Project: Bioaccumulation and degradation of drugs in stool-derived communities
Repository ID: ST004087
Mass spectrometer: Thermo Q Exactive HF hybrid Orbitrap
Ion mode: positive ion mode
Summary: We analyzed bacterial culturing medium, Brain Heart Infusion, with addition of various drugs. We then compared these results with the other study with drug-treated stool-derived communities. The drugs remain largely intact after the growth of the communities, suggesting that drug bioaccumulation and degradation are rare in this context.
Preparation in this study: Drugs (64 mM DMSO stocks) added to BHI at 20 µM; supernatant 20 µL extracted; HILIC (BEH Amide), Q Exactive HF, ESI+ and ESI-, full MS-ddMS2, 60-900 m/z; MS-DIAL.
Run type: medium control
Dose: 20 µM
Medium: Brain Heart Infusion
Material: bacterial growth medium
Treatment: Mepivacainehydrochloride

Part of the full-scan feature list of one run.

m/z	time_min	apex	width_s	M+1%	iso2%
316.1868	1.34	1.3e6	22	16	-
252.1093	1.37	4.7e6	8	10	-
201.1024	1.37	2.0e6	9	-	-
201.1235	1.37	1.9e6	9	-	-
125.1075	1.37	1.1e6	7	-	-
169.1336	1.37	8.6e5	9	-	-
251.1028	1.37	7.3e5	7	-	-
364.1851	1.37	5.3e5	11	-	-
253.1912	1.37	5.0e5	14	-	-
288.1958	1.37	4.2e5	7	-	-
268.1448	1.37	3.7e5	10	-	-
121.0650	1.37	3.6e5	7	-	-
136.0619	1.38	9.9e5	9	-	-
292.1181	1.38	3.4e5	6	-	-
257.1134	1.38	5.5e5	8	-	-
161.0921	1.39	2.8e6	6	10	-
190.1075	1.39	1.7e6	8	9	-
197.0922	1.39	1.2e6	7	-	-
397.2448	1.39	1.1e6	6	19	-
249.0845	1.39	8.3e5	5	-	-
115.0868	1.39	7.8e5	7	-	-
136.0951	1.39	7.7e5	7	-	-
507.1178	1.39	6.2e5	4	25	-
180.0880	1.39	5.7e5	9	-	-
255.1339	1.39	4.1e5	12	-	-
202.1802	1.39	4.1e5	19	-	-
232.1190	1.39	3.9e5	15	-	-
453.2710	1.39	3.7e5	23	-	-
363.0751	1.39	3.7e5	6	-	-
230.1024	1.40	1.7e6	36	-	-
449.2373	1.40	1.2e6	7	-	-
235.0882	1.40	6.4e5	7	-	-
273.1597	1.40	5.0e5	17	-	-
143.0816	1.40	4.7e5	7	-	-
270.0950	1.40	3.7e5	22	-	-
492.1179	1.40	9.5e5	5	23	-
172.0969	1.40	6.6e5	17	-	-
322.0486	1.41	1.4e6	6	-	-
250.0589	1.42	8.1e5	8	-	-
436.2251	1.42	4.1e5	6	-	-
316.1293	1.42	1.8e6	5	17	-
215.1025	1.43	1.7e6	14	11	-
263.1504	1.43	5.3e5	19	-	-
445.1807	1.43	4.4e5	6	-	-
97.0400	1.43	3.7e5	33	-	-
128.0820	1.44	2.9e6	7	-	-
435.2216	1.44	1.4e6	9	-	-
246.1125	1.44	1.3e6	8	16	-
193.1336	1.44	1.0e6	12	-	-
142.0976	1.44	8.6e5	8	-	-
150.0914	1.44	8.1e5	15	-	-
213.1003	1.44	7.9e5	7	-	-
127.0616	1.44	7.8e5	7	-	-
430.2667	1.44	7.0e5	8	24	-
390.2023	1.44	5.2e5	7	-	-
311.0739	1.44	4.0e5	10	-	-
537.5356	1.44	4.0e5	38	-	-
451.1956	1.44	3.5e5	9	-	-
413.2396	1.44	1.9e6	10	21	-
125.0711	1.45	4.4e6	20	-	-
110.0352	1.45	9.5e5	7	-	-
299.0326	1.45	4.1e5	6	-	-
240.0843	1.46	6.2e5	5	-	-
128.0456	1.46	4.2e5	6	-	-
312.0278	1.47	9.7e5	8	21	-
218.1024	1.48	4.1e6	5	11	-
267.0775	1.48	1.2e6	10	-	-
222.0873	1.48	5.0e5	10	-	-
417.1417	1.48	3.7e5	5	-	-
60.0450	1.48	2.8e6	5	-	-
206.0459	1.48	2.0e6	8	-	-
248.1026	1.48	1.3e6	8	13	-
200.0918	1.48	1.3e6	14	13	-
225.1598	1.48	1.1e6	11	-	-
222.0198	1.48	8.6e5	8	-	-
395.1598	1.48	5.6e5	5	-	-
214.1076	1.48	5.5e5	10	-	-
186.0761	1.48	5.4e5	14	-	-
228.1959	1.48	3.7e5	19	-	-
118.0653	1.49	1.7e6	7	-	-
178.0976	1.49	1.4e6	9	10	-
312.1343	1.50	2.0e6	12	-	-
127.0391	1.51	1.0e6	10	-	-
181.0608	1.51	1.1e6	7	-	-
572.3080	1.51	6.4e5	12	-	-
307.1501	1.51	5.2e5	12	-	-
186.0597	1.52	1.6e6	7	-	-
218.0847	1.52	7.9e5	11	-	-
105.0702	1.53	2.2e6	2	-	-
185.0672	1.53	1.6e6	7	15	-
198.0874	1.53	6.8e5	7	-	-
287.1637	1.53	6.5e5	5	-	-
104.1073	1.54	4.0e6	7	7	-
154.0863	1.54	2.6e6	10	9	-
290.1534	1.55	1.7e6	8	16	-
154.0975	1.55	1.7e6	6	9	-
118.1229	1.55	1.5e6	7	-	-
142.1227	1.55	1.2e6	10	-	-
229.1222	1.55	8.6e5	6	-	-
426.1905	1.55	8.0e5	5	19	-
134.0966	1.55	4.5e5	8	-	-
61.2732	1.55	4.0e5	8	-	-
130.0864	1.55	3.8e6	10	7	-
267.1453	1.55	2.7e6	10	12	-
94.0655	1.55	2.4e6	2	-	-
118.0653	1.55	1.8e6	3	-	-
181.0972	1.55	1.5e6	9	-	-
110.0797	1.55	1.1e6	12	-	-
332.2003	1.55	8.8e5	4	20	-
145.0761	1.56	1.5e6	6	-	-
305.1529	1.56	5.3e5	3	-	-
558.2925	1.56	4.2e5	7	-	-
433.1752	1.56	3.8e5	5	-	-
74.0971	1.57	3.8e6	3	-	-
191.0485	1.57	3.0e6	6	-	-
230.0482	1.57	1.0e6	7	17	-
366.1848	1.57	9.0e5	3	-	-
71.0860	1.57	4.2e5	8	-	-
273.1235	1.58	4.0e5	6	-	-
188.0918	1.58	3.4e5	13	-	-
121.0762	1.58	2.0e6	5	-	-
98.0968	1.58	1.3e6	7	-	-
101.1076	1.58	1.0e6	7	-	-
130.1228	1.58	8.5e5	8	-	-
323.1239	1.58	3.9e5	6	-	-
224.9957	1.58	3.8e5	8	-	-
319.1184	1.59	4.4e6	3	11	5
225.1234	1.59	8.2e5	12	-	-
256.1181	1.59	3.8e5	9	-	-
192.1496	1.59	3.5e5	8	-	-
94.0655	1.60	4.5e6	3	6	-
237.1598	1.60	1.7e6	7	-	-
380.1501	1.60	1.5e6	3	17	-
138.0915	1.60	8.2e5	9	-	-
259.1441	1.60	7.6e5	13	-	-
233.1649	1.60	7.4e5	10	-	-
361.1733	1.60	5.4e5	3	-	-
202.1439	1.60	3.9e5	11	-	-
219.1129	1.60	3.6e5	5	-	-
148.0969	1.60	3.4e6	9	7	-
211.1078	1.60	2.0e6	4	10	10
144.1020	1.60	8.1e5	12	-	-
373.2450	1.60	6.1e5	5	-	-
273.1596	1.60	4.6e5	4	-	-
215.9955	1.60	4.5e5	4	-	-
350.1691	1.60	4.1e5	10	-	-
310.1762	1.60	3.7e5	7	-	-
195.1493	1.61	1.8e6	7	-	-
257.1284	1.61	1.0e6	5	-	-
623.3404	1.61	9.3e5	7	33	-
417.0958	1.61	7.4e5	5	-	-
228.1343	1.61	7.0e5	8	-	-
239.1755	1.61	6.8e5	14	-	-
88.0761	1.61	5.2e5	27	-	-
98.0716	1.61	3.7e5	10	-	-
383.1676	1.61	3.5e5	5	-	-
140.0819	1.62	2.0e6	5	11	-
110.0797	1.62	1.2e6	4	-	-
81.0175	1.62	1.2e6	18	-	-
155.1179	1.62	8.8e5	6	-	-
204.0867	1.62	6.3e5	9	-	-
185.0922	1.62	6.2e5	7	-	-
250.1287	1.62	5.8e5	5	-	-
423.1320	1.62	3.9e5	4	-	-
449.2759	1.62	3.9e5	4	-	-
141.1023	1.62	2.6e6	6	10	-
570.3136	1.62	1.1e6	4	34	-
209.1285	1.62	1.1e6	5	-	-
374.1746	1.62	1.0e6	4	18	-
360.2131	1.62	7.5e5	8	-	-
188.1646	1.62	4.9e5	9	-	-
592.2955	1.62	4.3e5	4	-	-
432.1081	1.62	3.6e5	3	-	-
463.2413	1.63	2.1e6	4	28	-
197.1285	1.63	1.4e6	7	14	-
315.1452	1.63	1.2e6	6	-	-
277.0132	1.63	1.2e6	5	-	-
119.0354	1.63	1.0e6	8	-	-
171.1492	1.63	8.7e5	72	-	-
343.0589	1.63	8.3e5	6	-	-
271.1660	1.63	7.5e5	13	-	-
136.5074	1.63	6.8e5	4	-	-
135.6184	1.63	6.4e5	4	-	-
116.1072	1.63	6.0e5	9	-	-
364.2232	1.63	5.1e5	5	-	-
117.0661	1.63	4.9e5	5	-	-
345.2133	1.63	4.7e5	5	-	-
236.1647	1.63	4.5e5	4	-	-
316.1498	1.63	4.4e5	7	-	-
781.3059	1.63	4.1e5	2	-	-
60.0450	1.64	4.0e6	6	-	-
284.1606	1.64	9.8e5	5	-	-
232.1445	1.64	9.3e5	7	-	-
288.1916	1.64	6.8e5	4	-	-
539.1800	1.64	6.4e5	4	-	-
235.9868	1.64	6.3e5	5	-	-
439.2552	1.64	6.3e5	7	21	-
60.7828	1.64	6.2e5	5	-	-
149.0234	1.64	4.8e5	8	-	-
315.1704	1.64	4.5e5	3	-	-
60.7838	1.64	4.0e5	6	-	-
244.1310	1.64	3.6e5	6	-	-
331.2243	1.64	3.4e5	5	-	-
195.1129	1.64	2.2e6	5	-	-
165.1024	1.64	1.7e6	6	-	-
507.2432	1.64	1.5e6	3	35	-
227.1502	1.64	1.3e6	5	-	-
338.0797	1.64	1.1e6	7	21	-
384.0853	1.64	6.1e5	6	-	-
103.0546	1.64	5.9e5	6	-	-
293.1472	1.64	3.6e5	3	-	-
222.1125	1.65	4.8e6	6	15	-
354.1344	1.65	3.4e6	3	16	-
212.1282	1.65	1.3e6	9	-	-
340.1692	1.65	8.0e5	3	32	-
115.0868	1.65	7.8e5	5	-	-
275.1602	1.65	7.2e5	8	-	-
376.1868	1.65	6.9e5	7	-	-
158.0925	1.65	6.2e5	4	-	-
302.1711	1.65	4.8e5	10	-	-
287.0697	1.65	4.7e5	4	-	-
146.0965	1.65	3.8e5	5	-	-
352.1729	1.65	3.8e5	4	-	-
428.2144	1.66	9.9e5	3	-	-
265.1171	1.66	6.6e5	5	-	-
285.1442	1.66	6.3e5	4	-	-
541.1228	1.66	5.5e5	3	-	-
245.1395	1.66	4.9e5	7	-	-
146.0812	1.66	3.9e5	7	-	-
148.0870	1.66	3.5e5	8	-	-
60.0450	1.66	4.1e6	2	-	-
169.0608	1.66	2.2e6	4	11	-
113.1076	1.66	8.2e5	7	-	-
536.3081	1.66	4.8e5	7	-	-
457.2658	1.66	4.8e5	11	-	-
97.0764	1.67	3.1e6	6	-	-
379.1726	1.67	2.9e6	2	21	-
229.1183	1.67	2.1e6	8	17	-
258.1351	1.67	1.6e6	2	-	-
179.1179	1.67	8.6e5	18	-	-
171.1128	1.67	8.0e5	7	-	-
267.1705	1.67	7.2e5	7	-	-
148.0605	1.67	3.7e5	8	-	-
159.0278	1.68	4.7e6	3	6	-
111.0556	1.68	3.0e6	18	-	-
155.0816	1.68	2.8e6	5	9	-
138.0429	1.68	2.7e6	4	-	-
213.1234	1.68	1.5e6	10	-	-
345.0019	1.68	1.3e6	3	-	-
236.9706	1.68	1.2e6	3	-	-
192.1595	1.68	1.2e6	7	-	-
175.0017	1.68	1.2e6	4	-	-
217.1184	1.68	1.1e6	10	-	-
241.0619	1.68	1.1e6	3	-	-
264.1378	1.68	1.0e6	4	-	-
245.0769	1.68	9.6e5	4	-	-
253.1548	1.68	7.1e5	4	-	-
189.1135	1.68	7.0e5	5	-	-
340.0227	1.68	6.7e5	3	-	-
257.1497	1.68	6.6e5	7	-	-
281.0333	1.68	6.6e5	4	-	-
175.1191	1.68	6.4e5	4	-	-
216.1020	1.68	6.2e5	4	-	-
230.1401	1.68	6.0e5	30	-	-
415.1978	1.68	5.7e5	2	-	-
99.0556	1.68	5.7e5	4	-	-
130.1592	1.68	5.0e5	12	-	-
377.1007	1.68	4.6e5	2	-	-
381.0490	1.68	4.4e5	4	-	-
207.1128	1.68	3.7e5	9	-	-
484.0763	1.68	3.7e5	2	-	-
211.0902	1.68	3.6e5	4	-	-
328.9156	1.68	3.5e5	15	-	-
273.0845	1.68	3.8e6	2	11	-
278.1136	1.68	2.6e6	5	-	-
113.0348	1.68	2.1e6	4	-	-
182.1038	1.68	1.4e6	3	-	-
295.0664	1.68	1.4e6	3	-	-
225.1597	1.68	8.5e5	7	-	-
277.9972	1.68	7.8e5	4	-	-
134.0714	1.68	4.7e5	2	-	-
168.0656	1.68	4.1e5	3	-	-
119.0163	1.68	4.1e5	3	-	-
329.0051	1.68	4.1e5	4	-	-
84.0812	1.69	3.9e6	6	-	-
102.1029	1.69	2.2e6	5	-	-
128.0820	1.69	9.6e5	5	-	-
170.0925	1.69	8.5e5	4	-	-
486.1767	1.69	7.5e5	2	-	-
130.0500	1.69	4.7e5	4	-	-
355.1186	1.69	3.8e5	2	-	-
118.1229	1.70	1.5e6	6	-	-
259.0790	1.70	6.9e5	4	-	-
163.0601	1.70	5.5e5	3	-	-
260.1855	1.70	4.8e5	3	-	-
144.0808	1.70	2.0e6	4	-	-
254.1234	1.70	1.8e6	4	-	-
282.1546	1.70	7.4e5	3	-	-
161.1074	1.70	6.6e5	2	-	-
237.0968	1.70	5.6e5	3	-	-
297.1456	1.70	4.8e5	2	-	-
221.1285	1.70	4.1e5	7	-	-
346.1872	1.70	3.8e5	5	-	-
146.0713	1.71	3.1e6	5	-	-
120.0558	1.71	2.6e6	5	-	-
458.0618	1.71	9.6e5	3	-	-
302.1137	1.71	7.5e5	4	-	-
566.0934	1.71	7.0e5	2	-	-
185.1285	1.71	6.8e5	5	-	-
95.0495	1.71	4.8e5	5	-	-
137.0357	1.71	4.8e5	4	-	-
156.1384	1.71	4.3e5	3	-	-
279.1169	1.71	4.2e5	3	-	-
133.0609	1.71	3.8e5	2	-	-
195.0989	1.71	3.5e5	3	-	-
451.1606	1.71	3.4e5	2	-	-
284.1395	1.72	1.7e6	6	-	-
319.1615	1.72	8.1e5	3	-	-
269.3379	1.72	7.8e5	4	-	-
222.0849	1.72	6.0e5	3	-	-
87.0921	1.72	5.5e5	2	-	-
152.0707	1.72	4.7e5	4	-	-
324.2284	1.72	4.6e5	4	-	-
186.1489	1.72	3.5e5	9	-	-
363.0499	1.72	2.5e6	5	19	-
313.1619	1.72	1.3e6	3	-	-
589.1201	1.72	1.3e6	4	-	-
350.1557	1.72	1.1e6	5	-	-
274.2741	1.72	7.5e5	7	-	-
67.2761	1.72	5.9e5	4	-	-
178.0863	1.72	4.5e5	2	-	-
165.0790	1.72	4.1e5	2	-	-
83.0608	1.73	4.8e6	6	7	-
67.0264	1.73	3.9e6	4	-	-
110.0203	1.73	3.7e6	17	-	-
128.1071	1.73	3.5e6	4	-	-
136.0757	1.73	1.4e6	4	-	-
467.1999	1.73	1.2e6	3	-	-
229.0972	1.73	1.2e6	6	-	-
245.1284	1.73	9.9e5	6	-	-
296.0328	1.73	9.3e5	4	-	-
144.1132	1.73	9.2e5	4	-	-
96.0641	1.73	8.4e5	3	-	-
163.0867	1.73	7.4e5	3	-	-
124.0758	1.73	7.2e5	5	-	-
301.1547	1.73	5.8e5	4	-	-
381.1631	1.74	4.8e6	4	-	-
368.0289	1.74	2.9e6	6	-	-
522.1031	1.74	2.2e6	3	-	-
160.1081	1.74	2.2e6	4	-	-
201.0870	1.74	1.0e6	4	-	-
213.0869	1.74	1.0e6	4	-	-
107.0706	1.74	9.2e5	66	-	-
266.8785	1.74	7.5e5	5	-	-
251.1758	1.74	7.4e5	2	-	-
67.2771	1.74	5.4e5	3	-	-
142.1228	1.74	9.0e5	14	-	-
635.1615	1.74	8.0e5	2	-	-
213.1346	1.74	5.6e5	4	-	-
481.1242	1.75	5.4e5	2	-	-
230.1441	1.76	3.0e6	4	-	-
100.1124	1.76	1.7e6	6	-	-
269.1862	1.76	8.7e5	5	-	-
195.1606	1.76	8.5e5	5	-	-
327.0500	1.76	7.3e5	3	-	-
100.0873	1.76	6.0e5	3	-	-
116.1435	1.76	2.4e6	16	-	-
114.4084	1.76	2.4e6	4	-	-
113.7259	1.76	2.1e6	4	-	-
158.0271	1.76	1.5e6	34	-	-
136.0482	1.76	1.4e6	4	-	-
127.0869	1.76	1.2e6	3	-	-
440.1088	1.76	1.0e6	3	-	-
89.5072	1.76	5.3e5	7	-	-
186.9809	1.76	4.8e5	2	-	-
249.1072	1.76	4.3e5	3	-	-
435.0823	1.77	2.3e6	4	-	-
104.0695	1.77	1.3e6	8	-	-
130.1059	1.77	1.2e6	2	-	-
255.0174	1.77	9.1e5	5	-	-
202.1228	1.77	8.6e5	16	-	-
150.0584	1.77	6.6e5	4	-	-
197.1397	1.77	6.4e5	2	-	-
98.5124	1.78	2.4e6	21	-	-
261.1446	1.78	9.8e5	5	-	-
292.1293	1.78	1.3e6	2	-	-
141.0006	1.78	1.0e6	31	-	-
97.9691	1.78	9.1e5	9	-	-
164.1363	1.78	7.3e5	79	-	-
89.0424	1.79	3.6e6	3	-	-
102.0917	1.79	3.3e6	5	-	-
106.0689	1.79	2.9e6	3	-	-
170.1289	1.79	6.6e5	3	-	-
312.1918	1.80	2.1e6	3	-	-
104.4054	1.80	4.3e6	4	-	-
103.8104	1.80	4.0e6	3	28	-
103.8085	1.80	1.2e6	2	-	-
112.0871	1.81	1.0e6	4	-	-
175.1193	1.81	5.9e5	12	-	-
207.2068	1.81	4.2e6	2	-	-
